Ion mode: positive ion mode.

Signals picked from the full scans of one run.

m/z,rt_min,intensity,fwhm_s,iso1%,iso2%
353.276,11.26,3.4e1,10,-,-
141.963,11.27,6.3e1,11,-,-
138.982,11.27,9.3e0,11,-,-
113.018,11.29,1.7e1,12,-,-
101.072,11.31,1.3e1,6,-,-
505.276,11.31,3.2e1,10,-,-
155.002,11.31,2.0e1,6,-,-
112.957,11.31,8.1e0,4,-,-
489.277,11.32,1.3e1,4,-,-
223.987,11.32,8.1e0,5,-,-
558.167,11.33,1.3e1,5,-,-
186.963,11.35,3.4e1,6,-,-
632.199,11.35,1.4e1,7,-,-
137.968,11.37,1.2e1,6,-,-
182.977,11.38,2.5e1,8,-,-
112.521,11.40,2.0e1,14,-,-
527.236,11.40,1.8e1,5,-,-
201.017,11.40,9.1e0,6,-,-
223.995,11.40,8.1e0,5,-,-
479.306,11.41,3.8e1,13,-,-
334.254,11.41,2.8e1,8,-,-
337.294,11.41,1.8e1,4,-,-
633.207,11.42,1.1e1,5,-,-
240.106,11.42,9.1e0,4,-,-
100.011,11.43,1.2e1,3,-,-
102.094,11.43,9.1e0,10,-,-
113.021,11.44,1.8e1,5,-,-
101.507,11.44,1.1e1,5,-,-
184.987,11.45,3.0e1,8,-,-
529.271,11.45,9.1e0,3,-,-
507.286,11.46,2.0e1,14,-,-
159.971,11.46,9.5e0,3,-,-
336.272,11.47,2.2e1,4,-,-
241.893,11.47,2.1e1,7,-,-
142.987,11.48,1.3e1,6,-,-
100.016,11.48,1.2e1,5,-,-
538.332,11.48,9.1e0,5,-,-
532.351,11.49,1.4e1,6,-,-
224.000,11.49,9.2e0,5,-,-
580.294,11.50,2.1e1,11,-,-
130.972,11.51,2.0e1,7,-,-
241.887,11.51,1.8e1,4,-,-
111.980,11.51,1.4e1,4,-,-
568.241,11.51,1.0e1,4,-,-
337.280,11.52,2.9e1,5,-,-
112.518,11.52,1.9e1,6,-,-
497.320,11.52,1.4e1,4,-,-
354.283,11.53,1.7e1,6,-,-
128.957,11.53,2.7e1,6,-,-
596.322,11.54,1.3e1,3,-,-
117.959,11.55,1.2e1,4,-,-
529.267,11.55,9.1e0,2,-,-
353.281,11.56,5.9e1,14,-,-
157.004,11.56,1.0e1,4,-,-
353.276,11.57,5.9e1,6,-,-
143.965,11.57,3.2e1,19,-,-
527.251,11.57,1.0e1,8,-,-
169.985,11.58,1.4e1,7,-,-
597.322,11.58,1.3e1,6,-,-
130.969,11.59,2.4e1,4,-,-
527.244,11.59,9.1e0,5,-,-
158.008,11.59,1.8e1,4,-,-
130.972,11.60,2.3e1,6,-,-
366.384,11.61,1.5e1,3,-,-
100.013,11.61,1.3e1,5,-,-
537.318,11.62,1.6e1,4,-,-
159.966,11.62,8.1e0,4,-,-
112.517,11.64,2.2e1,3,-,-
489.268,11.64,8.1e0,4,-,-
113.018,11.64,2.2e1,14,-,-
111.984,11.64,1.8e1,7,-,-
141.965,11.65,6.3e1,6,-,-
139.990,11.65,4.3e1,4,-,-
100.015,11.66,1.3e1,16,-,-
137.985,11.66,1.1e1,4,-,-
279.241,11.67,2.3e1,4,-,-
223.992,11.67,9.1e0,7,-,-
366.380,11.68,1.9e1,4,-,-
100.011,11.69,1.3e1,7,-,-
479.305,11.70,2.6e1,5,-,-
333.247,11.70,2.1e1,9,-,-
112.963,11.70,1.4e1,6,-,-
507.282,11.70,2.1e1,3,-,-
169.977,11.71,9.1e0,3,-,-
333.255,11.72,2.0e1,5,-,-
101.073,11.72,1.4e1,5,-,-
186.960,11.73,2.5e1,3,-,-
507.290,11.73,2.2e1,7,-,-
102.092,11.74,1.3e1,6,-,-
165.988,11.75,1.6e1,4,-,-
111.985,11.75,1.4e1,5,-,-
537.303,11.76,1.5e1,4,-,-
527.257,11.76,8.1e0,4,-,-
487.262,11.77,4.4e1,5,-,-
112.520,11.77,2.4e1,9,-,-
110.021,11.79,4.1e1,33,-,-
138.974,11.79,9.1e0,3,-,-
141.965,11.80,6.4e1,4,-,-
184.989,11.81,3.3e1,2,-,-
142.988,11.81,1.2e1,7,-,-
